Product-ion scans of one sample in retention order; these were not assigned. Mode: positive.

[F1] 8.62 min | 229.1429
**s (40-100%)** 211.1441,147.0738
**m (10-40%)** 129.1030,193.1142
**w (0-10%)** 199.1152,185.1149,111.0643,197.0650,116.0714,83.1136,141.1574,145.1260,183.0112,171.1891

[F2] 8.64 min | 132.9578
**s (40-100%)** 88.9673,101.0155
**m (10-40%)** 87.0544,86.1013,105.0744
**w (0-10%)** 88.0096,115.0404,90.0944,73.0316

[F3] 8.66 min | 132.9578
**s (40-100%)** 88.9970,101.0556
**m (10-40%)** 86.1167,105.0918
**w (0-10%)** 88.0438,115.1219,90.0674

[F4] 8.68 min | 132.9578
**s (40-100%)** 88.9864,101.0528
**m (10-40%)** 87.0851,105.0729,88.0935
**w (0-10%)** 115.0228,91.1229,116.1135,119.1219

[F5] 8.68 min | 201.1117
**s (40-100%)** 183.1090,129.0757
**m (10-40%)** 111.0864,155.0303
**w (0-10%)** 171.0291,147.0652,169.0043,101.0813,173.1046,157.0215,153.1632

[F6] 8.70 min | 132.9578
**s (40-100%)** 88.9940,101.0338
**m (10-40%)** 87.0936,86.1164,105.0789,88.0279
**w (0-10%)** 115.0980,90.1174,91.0390,97.0435,119.1610

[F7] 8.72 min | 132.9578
**s (40-100%)** 88.9686,101.0334
**m (10-40%)** 105.1165,86.1147
**w (0-10%)** 88.0849,115.0535,90.0777,91.0788,103.0813,97.1149,116.0854

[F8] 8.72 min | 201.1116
**s (40-100%)** 183.0892,129.0503
**m (10-40%)** 111.1161,155.0597
**w (0-10%)** 147.0338,169.0555,171.0291,101.1226,173.1919,184.1020,165.1679

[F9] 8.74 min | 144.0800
**s (40-100%)** 112.0845,127.0808,126.0238,116.1043
**m (10-40%)** 117.0958,84.0552,111.1195,99.0817,102.0855
**w (0-10%)** 101.0906,88.1158,100.0465,113.0295,103.0510,109.0808,135.1691,114.9440,128.0735,129.1080,58.0466,121.1092,114.1059

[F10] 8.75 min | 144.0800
**s (40-100%)** 127.0272,112.1224
**m (10-40%)** 117.1113,99.1201,126.0844,102.1358,116.0950
**w (0-10%)** 111.0024,128.1222,101.0478,86.0659,109.0737,128.9436,113.0382,100.1044,136.0998

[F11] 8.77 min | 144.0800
**s (40-100%)** 127.1387
**m (10-40%)** 101.0367,109.1321
**w (0-10%)** 115.1020,112.9376,69.1010

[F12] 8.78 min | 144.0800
**s (40-100%)** 127.0914
**m (10-40%)** 99.0784,126.1341,112.1357
**w (0-10%)** 116.0556,100.9905,88.1005

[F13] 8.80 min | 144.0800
**s (40-100%)** 127.0498,112.0893
**m (10-40%)** 98.1357
**w (0-10%)** 114.9469,101.0009,126.0746,85.0870,102.0152,118.0877,111.0687

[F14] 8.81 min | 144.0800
**s (40-100%)** 127.1030,99.0634
**m (10-40%)** 98.0874,84.0469
**w (0-10%)** 116.1293,102.0797,114.9936,113.0819

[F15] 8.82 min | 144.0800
**s (40-100%)** 126.9822
**m (10-40%)** 99.1333,117.0803,112.1325
**w (0-10%)** 126.0672,88.0202,85.0434,109.1382,97.0566

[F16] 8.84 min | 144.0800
**s (40-100%)** 127.1325
**m (10-40%)** 117.1282
**w (0-10%)** 126.1043,85.0394,84.1054,102.0547,74.9172,101.0561,74.0785,115.0870

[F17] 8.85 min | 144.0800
**s (40-100%)** 127.0521,112.1443
**m (10-40%)** 101.0714,99.0953
**w (0-10%)** 102.0796,100.0587,71.0333

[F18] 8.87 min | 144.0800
**s (40-100%)** 127.0457
**m (10-40%)** 117.0718,99.0917,126.1401
**w (0-10%)** 116.0924,100.9889,86.9868,85.0613,88.0699,117.8753

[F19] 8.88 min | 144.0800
**s (40-100%)** 127.0227
**m (10-40%)** 99.1079,117.1246,98.1231,126.1403,131.1391
**w (0-10%)** 129.1261,118.0471,85.0799,128.0980,83.0304

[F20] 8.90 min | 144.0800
**s (40-100%)** 127.1499
**m (10-40%)** 99.0921,112.1204,116.1404
**w (0-10%)** 85.1210,128.0966

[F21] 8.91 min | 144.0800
**s (40-100%)** 127.0768,112.1468
**m (10-40%)** 98.1133,99.1240,117.1422
**w (0-10%)** 126.0453,102.0966,88.1209,101.1346,103.1431,85.0247,128.1481,115.0627,133.1063

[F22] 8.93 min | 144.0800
**s (40-100%)** 127.0671
**m (10-40%)** 112.0888,117.0891
**w (0-10%)** 126.1298,102.0924,112.9285,101.0488

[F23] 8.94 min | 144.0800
**s (40-100%)** 127.0129
**m (10-40%)** 112.1104,99.1301,98.1003
**w (0-10%)** 126.1427,116.0891,113.0658,101.1120,115.1045,85.1136

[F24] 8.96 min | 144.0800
**s (40-100%)** 127.1126
**m (10-40%)** 112.1519,99.1273
**w (0-10%)** 126.1189,117.1129,102.1035,116.1151,100.9431

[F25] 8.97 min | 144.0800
**s (40-100%)** 127.0757
**m (10-40%)** 99.1242
**w (0-10%)** 117.1510,102.1192,88.0557,85.0560,113.0544

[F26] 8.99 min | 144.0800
**s (40-100%)** 127.0402
**m (10-40%)** 112.1180,99.0644,98.1059,126.1666
**w (0-10%)** 116.1303,102.0760,101.0596,117.1329,109.1120,118.1202

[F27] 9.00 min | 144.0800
**s (40-100%)** 127.0426
**m (10-40%)** 112.0723,99.0973,126.1522,84.1059
**w (0-10%)** 117.0609,116.1378,101.1069,102.0457,111.1237,113.1070,109.0956,85.0656,103.0596

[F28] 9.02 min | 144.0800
**s (40-100%)** 127.0601,112.0818
**m (10-40%)** 98.1192,84.0910,116.1338,126.1352
**w (0-10%)** 85.0973,117.1269,111.0765,100.0094,114.1432

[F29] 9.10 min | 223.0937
**s (40-100%)** 205.0331,190.9746
**m (10-40%)** 165.1786,179.1516,163.1261,195.0384,177.1561,178.1792,204.1194,149.0651,208.9775
**w (0-10%)** 193.0512,181.2247,167.1868,151.0666,207.0707,187.1066,139.1601,137.1555,164.2021,180.1751,176.1334

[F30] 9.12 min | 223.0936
**s (40-100%)** 205.0230,190.9982
**m (10-40%)** 165.1523,177.1203,195.0898,163.1621,149.0713,178.1787,209.0189,179.0779
**w (0-10%)** 223.0952,193.0672,204.0854,151.0423,167.1046,166.1481,206.9383,119.1568,137.1131,190.1557,194.1462,121.1587

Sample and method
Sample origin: Homo sapiens
Mass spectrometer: LTQ Orbitrap Velos (Thermo Scientific)
Sample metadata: material: maternal plasma
Study: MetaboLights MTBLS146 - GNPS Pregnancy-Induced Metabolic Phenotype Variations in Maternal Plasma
